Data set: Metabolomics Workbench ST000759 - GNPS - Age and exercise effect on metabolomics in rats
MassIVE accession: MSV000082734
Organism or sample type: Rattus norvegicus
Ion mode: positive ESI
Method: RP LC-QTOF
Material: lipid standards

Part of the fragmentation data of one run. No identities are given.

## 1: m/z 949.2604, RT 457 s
strong (>30%): 949.259
medium (5-30%): 59.064 703.334 864.547 889.443 889.557 932.547

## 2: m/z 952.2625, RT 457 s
strong (>30%): 892.437 952.259
medium (5-30%): 221.087 761.407 871.579 875.214 892.398 921.480
weak (<5%): 59.065 372.097

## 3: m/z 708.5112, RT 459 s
strong (>30%): 607.387 663.450 708.508
medium (5-30%): 495.263 551.327
weak (<5%): 383.139 439.207

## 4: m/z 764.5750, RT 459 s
strong (>30%): 764.572
medium (5-30%): 102.128 579.533
weak (<5%): 184.072 185.076 607.384 663.449 665.460

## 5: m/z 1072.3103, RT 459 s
strong (>30%): 1072.304
medium (5-30%): 281.051 341.018 355.070 371.101 429.088 445.119 503.107 1037.269
weak (<5%): 207.032 221.083 223.063 266.998 295.102 297.082 415.035 519.139 577.119 593.156 667.175 741.190 799.182 815.212 1021.236

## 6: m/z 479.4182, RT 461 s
strong (>30%): 88.113
medium (5-30%): 89.116

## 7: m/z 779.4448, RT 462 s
strong (>30%): 743.453 744.619 779.444
medium (5-30%): 100.114 451.221 580.546 719.431 719.486 743.491
weak (<5%): 83.089 221.044 222.041 473.333 473.351

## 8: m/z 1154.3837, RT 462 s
strong (>30%): 1154.386
weak (<5%): 100.112 429.078 763.567 1076.354 1092.571

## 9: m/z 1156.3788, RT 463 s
strong (>30%): 1156.381
medium (5-30%): 100.114
weak (<5%): 784.574 785.592 1071.447 1096.208 1096.470

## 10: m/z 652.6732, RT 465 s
strong (>30%): 652.666
medium (5-30%): 88.113 535.526 574.865
weak (<5%): 123.119 262.122 297.278 311.292 349.330 413.332 530.779 565.405 565.561 565.595 635.421

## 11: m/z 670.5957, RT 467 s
strong (>30%): 88.114 670.605
medium (5-30%): 397.294 551.500
weak (<5%): 100.111 102.130

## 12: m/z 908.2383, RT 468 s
strong (>30%): 908.236
medium (5-30%): 281.051 341.017 355.070 371.101 429.087 445.119
weak (<5%): 207.032 223.063 266.999 297.082 299.061 415.038 503.106 519.136 521.116

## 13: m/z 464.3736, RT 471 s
strong (>30%): 74.098 464.369
medium (5-30%): 88.113 341.026 342.012 343.008 381.226 431.085 447.099 447.128
weak (<5%): 102.126 149.027 171.140 223.058 279.150 341.010 363.236 381.183 429.076 447.114 447.161 447.351

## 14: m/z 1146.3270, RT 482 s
strong (>30%): 1146.322
medium (5-30%): 355.069 371.101 429.088 445.119 503.106 1111.287
weak (<5%): 207.031 221.084 223.063 266.998 281.051 295.103 297.081 341.017 369.119 415.037 519.137 577.125 651.146 741.194 873.200 889.229 1095.254

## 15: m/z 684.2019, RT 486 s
strong (>30%): 429.088 684.201
medium (5-30%): 221.083 341.017 355.069
weak (<5%): 73.048 147.065 207.032 266.999 281.051 295.103 324.986 400.984 445.120 475.002 489.054

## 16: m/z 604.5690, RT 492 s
strong (>30%): 604.562
medium (5-30%): 74.097 88.114 413.273 587.410
weak (<5%): 74.064 89.114 214.252 285.266 397.283 441.320 587.340

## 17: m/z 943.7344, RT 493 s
strong (>30%): 413.266 553.459 943.737

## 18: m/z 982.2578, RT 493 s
strong (>30%): 982.255
medium (5-30%): 281.050 341.018 355.069 371.101 429.088 445.120
weak (<5%): 223.065 266.999 297.082 415.038 503.106 519.137 593.160 595.132

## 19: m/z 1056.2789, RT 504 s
strong (>30%): 1056.273
medium (5-30%): 355.069 371.101 429.088 445.118
weak (<5%): 223.064 266.999 281.051 297.082 341.017 415.036 503.107 519.138 593.155

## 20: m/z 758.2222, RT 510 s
strong (>30%): 758.219
medium (5-30%): 281.049 341.017 415.035 429.088 503.107
weak (<5%): 147.065 207.032 221.084 266.998 295.101 326.965 355.068

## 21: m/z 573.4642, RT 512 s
strong (>30%): 573.461
medium (5-30%): 59.063 415.280 453.177 556.437
weak (<5%): 100.108 182.176 183.147 252.983 268.003 328.295 356.295 383.306 469.220 475.412 476.434 513.115 513.213 513.245 513.296 522.297 538.495 555.500 556.333 556.465 564.892

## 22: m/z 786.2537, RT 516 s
strong (>30%): 786.251
weak (<5%): 207.998 503.102 579.531 699.473 699.501 708.169 725.930 726.269

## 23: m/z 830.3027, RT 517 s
strong (>30%): 88.113 830.299
medium (5-30%): 723.333
weak (<5%): 89.118 136.049 471.056 489.038 499.086 666.118 770.101 770.472 783.427 812.116 813.164

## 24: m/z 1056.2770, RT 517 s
strong (>30%): 1056.271
medium (5-30%): 355.069 371.100 429.087 445.119
weak (<5%): 223.063 266.998 281.051 297.081 341.017 415.035 503.105 519.135 593.155

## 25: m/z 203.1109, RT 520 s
strong (>30%): 82.999 101.008 143.055 203.111
medium (5-30%): 101.950 102.090 102.128 143.021
weak (<5%): 60.046 102.099 161.094

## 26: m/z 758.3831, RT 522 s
strong (>30%): 758.381
medium (5-30%): 281.051 341.016 355.072 429.087 503.104
weak (<5%): 147.067 207.030 221.085 223.058 267.001 295.103 326.967 369.122 415.031 415.048 445.108 453.522 609.243 741.195

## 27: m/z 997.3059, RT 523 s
strong (>30%): 997.312
medium (5-30%): 355.075 356.072 371.105 372.105 445.102 937.363 937.411
weak (<5%): 341.019 429.084 446.116 866.031 937.229 937.331 937.542

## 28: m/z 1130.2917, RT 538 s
strong (>30%): 1130.295
medium (5-30%): 355.070 371.101 429.088 445.120
weak (<5%): 266.999 281.051 297.082 341.017 415.036 503.107 519.138

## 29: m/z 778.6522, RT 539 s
strong (>30%): 473.327 743.618 778.653
medium (5-30%): 221.047 725.606 761.634
weak (<5%): 193.016 209.013 237.044 425.330 461.284 489.323 491.335 551.512 579.529 710.388 713.572 718.460 731.594 760.635 761.607

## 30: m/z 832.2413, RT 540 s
strong (>30%): 355.069 832.235
medium (5-30%): 221.084 281.051 341.017 415.036 429.087 503.105
weak (<5%): 147.065 207.032 266.998 295.102 326.964 369.121 400.984 489.054 577.124 815.207 829.579

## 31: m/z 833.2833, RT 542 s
strong (>30%): 281.051 355.070 356.070
medium (5-30%): 147.065 207.032 221.085 222.085 266.999 282.051 341.018 342.019 415.037 416.037 429.090 430.090 503.106 504.108 578.126 816.212
weak (<5%): 267.999 295.102 326.965 400.985 490.059 577.128 830.577

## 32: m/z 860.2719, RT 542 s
strong (>30%): 860.269
medium (5-30%): 800.427
weak (<5%): 355.052 530.192 737.428 795.538

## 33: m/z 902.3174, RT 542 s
strong (>30%): 902.318
medium (5-30%): 88.114
weak (<5%): 715.207 885.346

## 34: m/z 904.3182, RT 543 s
strong (>30%): 88.113 904.306 904.331
weak (<5%): 844.154

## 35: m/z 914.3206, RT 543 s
strong (>30%): 914.324
medium (5-30%): 100.111 854.480
weak (<5%): 610.868

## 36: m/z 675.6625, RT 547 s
strong (>30%): 640.629
medium (5-30%): 360.353 675.665
weak (<5%): 658.638

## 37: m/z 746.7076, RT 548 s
strong (>30%): 746.713
medium (5-30%): 88.114 102.128 680.623
weak (<5%): 88.075 89.113 184.075 686.470 686.600 686.629 686.653

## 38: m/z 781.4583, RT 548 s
strong (>30%): 781.457
medium (5-30%): 680.620
weak (<5%): 223.050 340.006 389.419 407.429 475.334 681.622 696.581 696.622 743.433 746.609 746.646 764.628 779.075

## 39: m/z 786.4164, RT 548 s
strong (>30%): 786.415
medium (5-30%): 207.994 579.522 699.497
weak (<5%): 579.553 601.517 680.618 696.599 697.605

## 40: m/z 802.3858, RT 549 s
strong (>30%): 742.605 802.391
medium (5-30%): 445.205 680.610 681.611 715.474 749.517 769.511
